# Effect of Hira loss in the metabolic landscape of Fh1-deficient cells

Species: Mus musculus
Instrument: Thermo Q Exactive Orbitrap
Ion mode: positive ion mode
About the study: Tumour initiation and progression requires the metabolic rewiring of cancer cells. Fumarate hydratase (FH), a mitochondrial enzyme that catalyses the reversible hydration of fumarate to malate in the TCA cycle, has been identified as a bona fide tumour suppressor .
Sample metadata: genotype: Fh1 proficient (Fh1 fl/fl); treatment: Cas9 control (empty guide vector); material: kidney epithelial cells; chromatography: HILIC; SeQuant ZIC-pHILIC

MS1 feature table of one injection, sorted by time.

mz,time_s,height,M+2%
92.070,639,4.7e5,-
255.058,639,3.4e5,-
89.071,639,2.9e5,-
157.074,639,2.6e5,-
205.037,639,2.5e5,-
86.071,639,2.2e5,-
304.113,640,9.9e5,-
365.104,640,9.6e5,-
346.031,640,5.2e5,-
246.156,640,4.4e5,-
578.273,640,4.2e5,-
459.247,640,3.9e5,-
280.121,640,3.8e5,-
231.097,640,3.7e5,-
135.101,640,2.9e5,-
212.130,640,2.7e5,-
258.153,640,2.3e5,-
230.140,640,2.2e5,-
298.096,642,6.6e5,-
363.186,642,5.5e5,-
246.080,642,3.8e5,-
486.280,642,3.2e5,-
112.076,642,2.8e5,-
388.253,642,2.5e5,-
151.032,642,2.4e5,-
263.087,643,1.7e6,-
559.157,643,1.6e6,-
328.111,643,7.9e5,-
316.161,643,4.9e5,-
177.087,643,3.5e5,-
244.118,643,3.2e5,-
145.133,643,3.1e5,-
161.092,643,2.9e5,-
172.096,643,2.4e5,-
517.217,644,2.4e6,-
219.097,644,1.9e6,-
576.192,644,5.6e5,-
332.998,644,5.2e5,-
158.154,644,4.4e5,-
353.206,644,3.9e5,-
212.117,644,3.7e5,-
288.144,644,3.5e5,-
232.117,644,3.2e5,-
539.199,644,2.9e5,-
283.122,644,2.6e5,-
138.066,644,2.4e5,-
173.092,644,2.3e5,-
110.060,644,2.2e5,-
221.138,644,2.2e5,-
428.274,644,2.2e5,-
125.071,645,2.4e6,-
239.138,645,9.8e5,-
74.060,645,8.0e5,-
98.983,645,7.2e5,-
186.221,645,4.4e5,-
430.184,645,3.6e5,-
325.112,645,3.1e5,-
235.154,645,2.7e5,-
76.021,645,2.5e5,-
200.173,645,2.5e5,-
151.086,645,2.5e5,-
88.039,646,1.6e6,-
212.081,646,1.4e6,-
144.065,646,7.6e5,-
116.034,646,6.9e5,-
433.203,646,3.8e5,-
157.060,646,3.1e5,-
332.185,646,2.9e5,-
340.027,647,1.0e6,-
343.123,647,6.9e5,-
513.138,647,4.3e5,-
489.195,647,3.6e5,-
74.024,647,3.5e5,-
151.096,647,3.4e5,-
271.151,647,3.3e5,-
491.156,648,1.6e6,-
412.112,648,5.8e5,-
474.139,648,5.1e5,-
125.000,651,2.6e6,-
275.052,651,8.4e5,-
80.973,652,2.3e5,-
473.138,653,2.3e6,-
323.174,653,1.1e6,-
86.095,653,6.8e5,-
98.789,653,4.2e5,-
531.136,654,2.2e5,-
184.055,655,1.7e6,-
184.045,655,1.6e6,-
263.049,655,1.2e6,-
377.150,655,1.2e6,-
156.042,655,9.2e5,-
429.182,655,7.9e5,-
71.072,655,3.2e5,-
398.159,655,2.7e5,-
457.204,655,2.6e5,-
98.983,657,2.3e6,-
184.058,657,1.8e6,-
242.077,657,1.1e6,-
86.096,657,8.2e5,-
193.143,657,7.0e5,-
